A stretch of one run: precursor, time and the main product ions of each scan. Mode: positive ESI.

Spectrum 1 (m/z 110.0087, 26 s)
strong (>30%): 110.0593
medium (5-30%): 110.0871

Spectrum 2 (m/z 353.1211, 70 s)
strong (>30%): 108.0675 147.0445 163.0387 62.9805
medium (5-30%): 71.0465 62.9896 117.0351 163.0648
weak (<5%): 147.0996 163.0868 63.0231 163.1258 74.9191

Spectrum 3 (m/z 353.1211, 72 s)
strong (>30%): 99.0074 83.0489 187.0734
medium (5-30%): 196.9902 83.0644 83.0896 174.1006
weak (<5%): 197.0140

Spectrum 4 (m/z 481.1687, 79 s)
strong (>30%): 137.0580 109.0281 263.0384 260.0529 272.1375 311.1165 269.0462 481.1690 235.0654 337.0869 240.0686 342.9221 421.1046 133.0881 91.0525 86.0971 88.0378 302.8463
medium (5-30%): 422.1118 165.0519 463.1164 263.0861 438.5050 109.0671 337.1282 272.1768 260.1046 133.1195 272.2032 311.1706 379.1057
weak (<5%): 137.1040 224.8793 303.2966 260.1336 165.0785

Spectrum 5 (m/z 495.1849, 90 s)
strong (>30%): 409.1799 248.1338 73.0268 151.0763 85.0639 165.1165 150.0361
medium (5-30%): 312.0991 285.0570 189.1257 451.1985 346.0846 119.0844 187.1115 126.9986 271.0456 257.1017 135.0807 203.0562 391.1712 326.1240 157.0669 87.0414 289.8026 289.0534 171.1189 454.7391 227.0512 410.4408 434.1818 406.8116 172.1091
weak (<5%): 409.3188 285.0896 171.8601 452.4210

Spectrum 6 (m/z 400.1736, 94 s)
strong (>30%): 400.1724
medium (5-30%): 356.1821
weak (<5%): 247.0444 287.1657 191.1051 336.2487 369.1738 99.0791 270.1692 93.0690 179.0566 340.1261 204.1837 318.2411 261.2177 326.1744 244.0899 357.1877 207.1367 229.1920 242.1393 382.2246 159.1132 357.1658 248.0513 368.2785 369.2015 364.2508 135.1145 382.2552 356.9737 357.4060 313.1370 295.2210 125.0953 398.2773

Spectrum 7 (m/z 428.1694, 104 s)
strong (>30%): 244.0935 384.1773 316.1146
medium (5-30%): 273.1102 324.1540 146.1016 352.1509 81.9606 249.0592 168.0900
weak (<5%): 70.0628 302.1013 201.0025 179.0826 293.1356 243.0874 310.1427 95.0471 181.0993 384.2441 303.1101 173.0947 227.0657 281.1490 245.0921 384.9762 244.9095 244.1696 383.1404 317.1188 385.1755 93.0709 244.7692 255.0986 385.2741 213.0833

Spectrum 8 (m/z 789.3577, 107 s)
strong (>30%): 384.1780
medium (5-30%): 428.1678 789.3521 429.1720
weak (<5%): 385.1770 384.2528 591.2468 340.1878

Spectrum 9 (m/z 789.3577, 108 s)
strong (>30%): 384.1780
medium (5-30%): 428.1670 340.1885
weak (<5%): 428.1993 385.1823 384.2781 429.1681 163.0758

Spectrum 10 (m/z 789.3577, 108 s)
strong (>30%): 340.1877 384.1776
medium (5-30%): 428.1673 385.1758
weak (<5%): 341.1933 362.1933 411.1389 687.3304 340.2578 164.9286 340.4065 429.1512 253.1662 627.0347 384.2686 384.8405 396.1385 384.4106 637.6620 429.4371 341.0553 428.3829 340.3022 384.6574 340.8881 503.1214 338.2848 737.1791 496.1805 341.8143

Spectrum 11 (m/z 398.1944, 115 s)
strong (>30%): 398.1924 339.1569 81.0687 306.3147
medium (5-30%): 141.9870 69.0683 340.1598 311.1257 370.1544 253.0898 269.1220 149.0599 121.1000 339.1971 265.0852 231.0880 81.0859 237.0569 307.0215 231.0730 118.0729
weak (<5%): 339.2257 339.2437 142.0195 81.1106 340.2129

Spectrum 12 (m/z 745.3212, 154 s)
strong (>30%): 385.1624 745.3185 401.1573 341.1722
medium (5-30%): 357.1671 339.1548
weak (<5%): 701.3305 402.1612 386.1637 385.2592 339.2534 657.3370 236.9981

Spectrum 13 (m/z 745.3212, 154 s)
strong (>30%): 357.1670 341.1723
medium (5-30%): 385.1622 297.1821 401.1560 313.1772 339.1567
weak (<5%): 327.1590 342.1740 341.2656 357.2596 402.1595 267.1360 227.1405 357.3087 358.1681 239.1412 83.0493 685.2948

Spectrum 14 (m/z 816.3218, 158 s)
strong (>30%): 410.1578 429.1521 816.3186 428.1688
medium (5-30%): 385.1625 411.1594
weak (<5%): 410.2557 772.3350 283.1310 323.1656 472.1369 428.2510 498.2520 386.1645

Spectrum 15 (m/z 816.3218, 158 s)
strong (>30%): 410.1575 385.1621 428.1674
medium (5-30%): 429.1532 307.1289
weak (<5%): 283.1310 411.1612 386.1645 410.2553 241.1198 378.1277 382.1626 90.9764 385.2594 254.1144 410.0179 430.1577 383.1733 519.2677 317.0996 365.1364

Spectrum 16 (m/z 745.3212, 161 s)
strong (>30%): 341.1721 357.1662 385.1621
medium (5-30%): 401.1567 297.1809 339.1543
weak (<5%): 342.1728 386.1627 313.1737 341.2400 358.1654 167.0836 342.4040 403.2130 225.1265 341.2934 298.1851 341.3478 327.1513 402.1555 357.2596 341.9346

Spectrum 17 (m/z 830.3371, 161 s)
strong (>30%): 424.1731 830.3353 442.1825
medium (5-30%): 429.1519 385.1615 410.1569 425.1770
weak (<5%): 443.1749 424.2710 428.1686 197.1320 424.3017 165.0696 425.0491 786.3459

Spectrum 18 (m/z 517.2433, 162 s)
strong (>30%): 249.0885 111.0413 179.0828 157.1009 83.0100
medium (5-30%): 327.1557 111.0048 267.0987 355.1512
weak (<5%): 267.1338 239.1023 250.0897 249.1671 180.0865 415.1701 111.0949 158.1044 142.0778 245.1203 157.1485 223.1106 179.1485 186.2204 171.1166 83.0555 337.1421 125.0569

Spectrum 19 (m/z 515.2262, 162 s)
strong (>30%): 327.1559 249.0883 111.0407 179.0827
medium (5-30%): 267.0989 355.1497 83.0101 515.2205 267.1313 415.1718 239.1042 111.0058
weak (<5%): 337.1416 246.1196 157.1003 158.1063 123.0430 223.1061 250.0945 327.2488 327.3261 237.0882 109.0242 249.2469 327.4040 367.3249 267.3127 265.7189 249.1464 111.0949

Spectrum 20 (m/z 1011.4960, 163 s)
strong (>30%): 517.2414
medium (5-30%): 1011.4926 327.1568
weak (<5%): 355.1516 518.2447 415.1729 249.0881 179.0829 111.0410 267.0985

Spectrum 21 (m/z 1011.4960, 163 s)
strong (>30%): 249.0884 111.0410 179.0830 327.1566 83.0098
medium (5-30%): 157.1010 267.0988 355.1512 111.0047 267.1349 239.1040
weak (<5%): 415.1721 250.0911 328.1605 142.0770 180.0853 83.0546 157.1615 223.1088

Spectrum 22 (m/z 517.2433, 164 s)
strong (>30%): 249.0887 111.0413 157.1012 179.0831 83.0101
medium (5-30%): 327.1566 267.0992 111.0052 355.1515 267.1343
weak (<5%): 239.1048 250.0919 142.0774 245.1173 415.1721 223.1086 158.1039

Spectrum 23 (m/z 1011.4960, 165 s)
strong (>30%): 249.0886 111.0414 179.0832 327.1565 83.0104
medium (5-30%): 157.1012 267.0989 267.1351 355.1511 111.0050 239.1039
weak (<5%): 415.1726 250.0913 180.0860 328.1607 83.0558 223.1079 142.0775 517.2396 157.1626

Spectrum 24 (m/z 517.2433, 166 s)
strong (>30%): 249.0886 111.0414 157.1014 179.0832 83.0103
medium (5-30%): 327.1562 355.1514 267.0988 111.0052
weak (<5%): 267.1346 239.1047 142.0775 250.0917 415.1725 157.1625 179.1490 245.1164 83.0548 180.0861

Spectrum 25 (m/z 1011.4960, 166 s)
strong (>30%): 517.2404
medium (5-30%): 1011.4906 327.1564 355.1511
weak (<5%): 518.2439 415.1719 249.0887 267.1342 111.0413 179.0833 267.0988

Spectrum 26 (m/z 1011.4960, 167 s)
strong (>30%): 517.2405 327.1564
medium (5-30%): 355.1509 249.0882 111.0413 179.0824 267.1345 267.0981 415.1721
weak (<5%): 83.0100 518.2461 328.1601 239.1042 157.1017 111.0053 356.1537

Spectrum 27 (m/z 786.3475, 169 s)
strong (>30%): 786.3453 424.1724 366.1678 443.1671 442.1818
medium (5-30%): 385.1619 399.1759 384.1768 341.1717
weak (<5%): 425.1729 742.3555 424.2766 743.3562 364.1508 742.3007 424.3383 265.1194 586.7712 366.2598 386.1689 783.7601 439.1488 119.0861 424.9432 424.3598 443.3393 443.2701 398.7524 425.2226 442.2856

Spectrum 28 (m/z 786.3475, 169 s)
strong (>30%): 424.1729 341.1718 366.1673 399.1786 442.1820
medium (5-30%): 385.1640 364.1513 384.1764 443.1706 297.1805 297.1469
weak (<5%): 400.1836 343.1540 265.1209 269.1506 239.1435 237.1268 425.1725 307.1271 184.0725 424.2756 314.1738 321.1480 369.1559 209.0971 143.0833 396.1766 254.1528 342.1676 189.1626 291.1211 355.1873 93.0690 315.1595 336.1216 253.1176

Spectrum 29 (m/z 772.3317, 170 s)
strong (>30%): 366.1669 429.1505 772.3290 385.1621 410.1573
medium (5-30%): 384.1776 428.1660 341.1710
weak (<5%): 367.1702 430.1540 728.3397 366.2899 385.3813 386.1604 385.3446 253.1192

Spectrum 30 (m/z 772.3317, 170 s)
strong (>30%): 385.1619 366.1668
medium (5-30%): 410.1571 341.1718 384.1784 429.1504 428.1666 386.1672
weak (<5%): 283.1303 307.1294 225.1249 366.2433 323.1594 284.1376 299.1607 284.1603 338.1664 385.6895 411.1602 297.1835 239.1424 307.2827 207.1134 91.0382 106.0472 378.1282 610.4573 245.0779 385.6641 410.2327 298.1791 365.3048

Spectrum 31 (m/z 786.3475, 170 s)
strong (>30%): 424.1730 341.1718 442.1826 399.1768 366.1668
medium (5-30%): 385.1620 364.1506 384.1774 297.1819 342.1744 239.1431 443.1686
weak (<5%): 297.1463 339.1582 265.1208 424.2772 197.1321 307.1282 425.1740 184.0707 254.1518 381.1654 343.1524 143.0862 213.0909 315.1582 293.1113 253.1574 370.1592 237.1266 282.1476 321.1460 270.1181 327.1595 386.1633 295.1623

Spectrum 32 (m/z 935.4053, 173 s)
strong (>30%): 529.2411
medium (5-30%): 339.1570 935.4001 429.1523 367.1515
weak (<5%): 427.1713 530.2450 123.0412 249.0884 529.3523 267.0973 340.1583 157.0986 368.1553

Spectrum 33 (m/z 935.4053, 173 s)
strong (>30%): 339.1567 529.2407 429.1519 123.0409
medium (5-30%): 367.1507 249.0878 267.0986 427.1736 279.1358 179.0829
weak (<5%): 329.1002 530.2422 239.1050 83.0089 340.1591 339.2468 307.1165 529.3558 429.2281 339.3596

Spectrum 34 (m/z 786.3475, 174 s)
strong (>30%): 424.1733 442.1834 341.1725
medium (5-30%): 385.1607 425.1729 265.1195
weak (<5%): 364.1562 211.1462 315.1592 283.1339 254.1522 197.1312 366.1660 424.2748 382.1646 411.1685 381.1669 443.1873 297.1776 386.1630 292.1256 343.1536 336.1523 225.1269 321.1486 298.1484 399.1814 341.2369 355.1849 726.4691 309.1470 367.1714 157.0980 392.3412 239.1376 314.1722

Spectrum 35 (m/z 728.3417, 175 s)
strong (>30%): 366.1680 385.1624 728.3403 384.1776
medium (5-30%): 341.1728 684.3488
weak (<5%): 385.2624 366.2606 386.1644 384.2761 417.2731 156.0762 134.0417 385.2843 366.2877

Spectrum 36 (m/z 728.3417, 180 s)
strong (>30%): 366.1675 385.1619 728.3397
medium (5-30%): 384.1776 341.1718 367.1676
weak (<5%): 684.3484 366.2577 386.1648 225.1248 377.1928

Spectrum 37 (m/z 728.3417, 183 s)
strong (>30%): 341.1718 366.1681 385.1620
medium (5-30%): 384.1780
weak (<5%): 367.1693 297.1794 307.1310 239.1417 213.1657 366.1340 197.1310 316.1915 341.2600 295.1273 284.1692 342.1776 171.0825 231.0996 169.1001 261.1656 307.0957 325.1422 385.2460 341.3638 298.1860 216.1011

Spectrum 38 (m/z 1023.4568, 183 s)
strong (>30%): 529.2031 429.1518 193.0836 515.1898 83.0491 517.2037 291.1218 385.1247 181.0846
medium (5-30%): 239.0893 199.0989 417.1521 277.1082 530.2026 125.0572 430.1622 249.0886 407.1684 166.0763 55.0547 215.0683 259.0964
weak (<5%): 69.0332 670.3983 171.1009 529.3000 233.0786 111.0026 194.0852 415.1401 182.0854 279.1305 534.7831 261.1118 345.0880 516.1934

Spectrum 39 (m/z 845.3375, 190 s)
strong (>30%): 443.1674 845.3344
medium (5-30%): 399.1776 381.1676
weak (<5%): 801.3459 443.2701 529.2025 339.1554 444.1704 443.3008

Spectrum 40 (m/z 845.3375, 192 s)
strong (>30%): 443.1667 845.3345 399.1772
medium (5-30%): 381.1666
weak (<5%): 801.3394 443.2677 444.1708 193.0815 400.1777 443.9433 381.2274

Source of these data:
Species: Thapsia garganica
Preparation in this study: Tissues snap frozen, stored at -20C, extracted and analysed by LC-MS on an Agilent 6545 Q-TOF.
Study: Thapsia Chemical Defense
Keywords: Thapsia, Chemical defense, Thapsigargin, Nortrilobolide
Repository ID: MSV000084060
